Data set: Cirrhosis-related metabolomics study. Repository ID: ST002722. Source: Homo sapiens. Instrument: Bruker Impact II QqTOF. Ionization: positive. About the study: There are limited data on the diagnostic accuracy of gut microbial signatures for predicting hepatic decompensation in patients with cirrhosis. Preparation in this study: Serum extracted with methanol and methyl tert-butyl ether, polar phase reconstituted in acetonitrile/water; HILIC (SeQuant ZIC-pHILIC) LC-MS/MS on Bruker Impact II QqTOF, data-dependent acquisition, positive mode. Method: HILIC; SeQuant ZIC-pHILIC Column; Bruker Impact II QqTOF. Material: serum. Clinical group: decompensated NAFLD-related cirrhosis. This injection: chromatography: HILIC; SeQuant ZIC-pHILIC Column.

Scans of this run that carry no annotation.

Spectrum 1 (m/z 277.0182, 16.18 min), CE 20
mz = np.array([98.9753])
i = np.array([100])

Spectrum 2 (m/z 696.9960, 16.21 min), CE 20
mz = np.array([464.9908,636.9913,446.9813,465.9903,147.1135,637.9964,549.0121,462.9953])
i = np.array([100,76,37,31,27,19,18,16])

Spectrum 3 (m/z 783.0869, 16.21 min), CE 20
mz = np.array([147.1137,593.0870])
i = np.array([100,41])

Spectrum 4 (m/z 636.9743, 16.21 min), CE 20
mz = np.array([464.9906])
i = np.array([100])

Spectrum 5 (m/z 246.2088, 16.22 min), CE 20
mz = np.array([246.2065])
i = np.array([100])

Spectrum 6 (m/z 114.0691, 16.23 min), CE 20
mz = np.array([70.0648])
i = np.array([100])

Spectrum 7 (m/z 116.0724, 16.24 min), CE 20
mz = np.array([70.0645])
i = np.array([100])

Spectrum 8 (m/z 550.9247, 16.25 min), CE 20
mz = np.array([420.9161,402.9054,358.9140,376.9261,340.9038,384.8952])
i = np.array([100,87,86,58,54,27])

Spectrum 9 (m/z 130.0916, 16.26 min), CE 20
mz = np.array([84.0807,130.0876,70.0650,85.0842])
i = np.array([100,12,7,7])

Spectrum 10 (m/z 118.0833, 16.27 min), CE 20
mz = np.array([118.0872])
i = np.array([100])

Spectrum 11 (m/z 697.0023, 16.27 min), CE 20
mz = np.array([464.9883,636.9911,446.9799,638.0008,147.1134])
i = np.array([100,98,51,28,25])

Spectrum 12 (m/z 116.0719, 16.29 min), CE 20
mz = np.array([70.0645])
i = np.array([100])

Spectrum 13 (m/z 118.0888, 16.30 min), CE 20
mz = np.array([118.0869])
i = np.array([100])

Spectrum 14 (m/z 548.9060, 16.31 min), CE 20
mz = np.array([420.9166,402.9080,358.9150,376.9289,340.9051,446.8929,314.9223])
i = np.array([100,66,56,35,34,32,31])

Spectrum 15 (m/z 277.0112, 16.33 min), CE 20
mz = np.array([98.9753,212.9966,116.9865,187.0186])
i = np.array([100,36,36,34])

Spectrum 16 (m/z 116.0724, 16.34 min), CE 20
mz = np.array([70.0658])
i = np.array([100])

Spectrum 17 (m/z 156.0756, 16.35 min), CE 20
mz = np.array([110.0714])
i = np.array([100])

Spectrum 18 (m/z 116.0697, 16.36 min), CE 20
mz = np.array([70.0650])
i = np.array([100])

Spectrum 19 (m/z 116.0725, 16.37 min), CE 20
mz = np.array([70.0654])
i = np.array([100])

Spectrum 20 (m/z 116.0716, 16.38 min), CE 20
mz = np.array([70.0649])
i = np.array([100])

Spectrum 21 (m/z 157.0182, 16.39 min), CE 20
mz = np.array([110.0711,98.9750,83.0610])
i = np.array([100,68,54])

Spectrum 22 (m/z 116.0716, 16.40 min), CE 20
mz = np.array([70.0653])
i = np.array([100])

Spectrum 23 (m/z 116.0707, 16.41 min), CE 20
mz = np.array([70.0651])
i = np.array([100])

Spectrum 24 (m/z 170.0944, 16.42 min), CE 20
mz = np.array([96.0691])
i = np.array([100])

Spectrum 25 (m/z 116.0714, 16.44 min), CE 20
mz = np.array([70.0652])
i = np.array([100])

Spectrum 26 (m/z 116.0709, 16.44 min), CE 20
mz = np.array([70.0652])
i = np.array([100])

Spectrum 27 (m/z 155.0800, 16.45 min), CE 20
mz = np.array([110.0717])
i = np.array([100])

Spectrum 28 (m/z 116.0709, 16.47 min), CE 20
mz = np.array([70.0652,116.0716])
i = np.array([100,15])

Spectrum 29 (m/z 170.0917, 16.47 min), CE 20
mz = np.array([96.0669])
i = np.array([100])

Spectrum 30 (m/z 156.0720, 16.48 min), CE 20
mz = np.array([110.0720])
i = np.array([100])

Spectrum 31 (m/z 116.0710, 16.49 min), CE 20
mz = np.array([70.0653,116.0704])
i = np.array([100,11])

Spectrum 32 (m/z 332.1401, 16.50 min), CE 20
mz = np.array([332.1388])
i = np.array([100])

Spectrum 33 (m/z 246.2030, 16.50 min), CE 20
mz = np.array([246.2063,88.0766])
i = np.array([100,36])

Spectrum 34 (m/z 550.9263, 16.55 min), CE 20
mz = np.array([420.9140,402.9044])
i = np.array([100,67])

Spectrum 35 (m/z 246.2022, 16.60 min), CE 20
mz = np.array([246.2053,133.0993,116.0723,70.0651])
i = np.array([100,39,36,33])

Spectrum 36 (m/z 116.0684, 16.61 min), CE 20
mz = np.array([70.0652,116.0714,71.0677])
i = np.array([100,11,6])

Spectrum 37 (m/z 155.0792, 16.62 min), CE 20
mz = np.array([110.0723])
i = np.array([100])

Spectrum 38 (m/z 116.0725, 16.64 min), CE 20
mz = np.array([70.0651,116.0707,71.0690])
i = np.array([100,10,5])

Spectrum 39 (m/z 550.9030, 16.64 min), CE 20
mz = np.array([420.9175])
i = np.array([100])

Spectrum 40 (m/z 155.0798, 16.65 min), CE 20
mz = np.array([110.0719])
i = np.array([100])

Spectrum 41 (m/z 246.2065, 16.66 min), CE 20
mz = np.array([246.2062,114.0656,88.0758,70.0646])
i = np.array([100,31,26,25])

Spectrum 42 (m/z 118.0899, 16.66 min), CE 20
mz = np.array([70.0650,118.0868,116.0705,71.0685])
i = np.array([100,45,13,11])

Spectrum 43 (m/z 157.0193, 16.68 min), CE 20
mz = np.array([110.0718])
i = np.array([100])

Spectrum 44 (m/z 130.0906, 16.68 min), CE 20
mz = np.array([70.0652,116.0712])
i = np.array([100,19])

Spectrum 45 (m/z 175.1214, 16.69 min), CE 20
mz = np.array([70.0651])
i = np.array([100])

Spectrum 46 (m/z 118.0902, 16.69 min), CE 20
mz = np.array([70.0650,118.0870,116.0714,71.0687])
i = np.array([100,52,14,14])

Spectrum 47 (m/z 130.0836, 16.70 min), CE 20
mz = np.array([70.0650,116.0715])
i = np.array([100,16])

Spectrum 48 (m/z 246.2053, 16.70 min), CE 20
mz = np.array([246.2057,70.0652])
i = np.array([100,42])

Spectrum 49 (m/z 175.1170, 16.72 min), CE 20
mz = np.array([70.0649])
i = np.array([100])

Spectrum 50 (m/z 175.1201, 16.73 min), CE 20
mz = np.array([70.0652])
i = np.array([100])

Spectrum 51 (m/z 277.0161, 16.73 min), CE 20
mz = np.array([98.9757,116.9870])
i = np.array([100,32])

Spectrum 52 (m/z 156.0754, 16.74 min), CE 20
mz = np.array([110.0719])
i = np.array([100])

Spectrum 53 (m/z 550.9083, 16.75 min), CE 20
mz = np.array([420.9169])
i = np.array([100])

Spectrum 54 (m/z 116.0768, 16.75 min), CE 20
mz = np.array([70.0649])
i = np.array([100])

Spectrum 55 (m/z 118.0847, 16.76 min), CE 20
mz = np.array([70.0654,118.0873])
i = np.array([100,98])

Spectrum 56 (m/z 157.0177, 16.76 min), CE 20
mz = np.array([110.0714,98.9759])
i = np.array([100,99])

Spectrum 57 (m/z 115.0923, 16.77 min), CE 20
mz = np.array([70.0650])
i = np.array([100])

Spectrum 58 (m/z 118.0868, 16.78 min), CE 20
mz = np.array([118.0864,70.0651])
i = np.array([100,93])

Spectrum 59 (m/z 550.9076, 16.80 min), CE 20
mz = np.array([402.9020])
i = np.array([100])

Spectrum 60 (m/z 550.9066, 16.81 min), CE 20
mz = np.array([420.9146])
i = np.array([100])

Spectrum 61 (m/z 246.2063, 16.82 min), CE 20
mz = np.array([246.2086])
i = np.array([100])

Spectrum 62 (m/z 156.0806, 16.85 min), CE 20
mz = np.array([98.9755])
i = np.array([100])

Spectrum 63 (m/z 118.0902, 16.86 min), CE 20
mz = np.array([118.0874,70.0648])
i = np.array([100,51])

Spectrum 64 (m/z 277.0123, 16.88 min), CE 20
mz = np.array([98.9754,116.9859])
i = np.array([100,30])

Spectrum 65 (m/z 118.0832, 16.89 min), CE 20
mz = np.array([118.0868,70.0653])
i = np.array([100,40])

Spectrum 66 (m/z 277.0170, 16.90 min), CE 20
mz = np.array([98.9755,231.0081])
i = np.array([100,37])

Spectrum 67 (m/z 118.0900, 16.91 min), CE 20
mz = np.array([118.0870,70.0657])
i = np.array([100,51])

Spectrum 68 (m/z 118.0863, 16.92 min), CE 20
mz = np.array([118.0864,70.0654])
i = np.array([100,32])

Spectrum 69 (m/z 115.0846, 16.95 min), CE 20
mz = np.array([70.0648])
i = np.array([100])

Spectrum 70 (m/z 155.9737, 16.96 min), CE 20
mz = np.array([98.9761,110.0718])
i = np.array([100,99])

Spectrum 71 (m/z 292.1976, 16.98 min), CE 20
mz = np.array([118.0869,175.1196])
i = np.array([100,38])

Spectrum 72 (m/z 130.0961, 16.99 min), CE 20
mz = np.array([70.0652,116.0718])
i = np.array([100,16])

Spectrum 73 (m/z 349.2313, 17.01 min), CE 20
mz = np.array([175.1199])
i = np.array([100])

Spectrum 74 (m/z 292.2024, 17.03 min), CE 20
mz = np.array([118.0871,175.1198])
i = np.array([100,35])
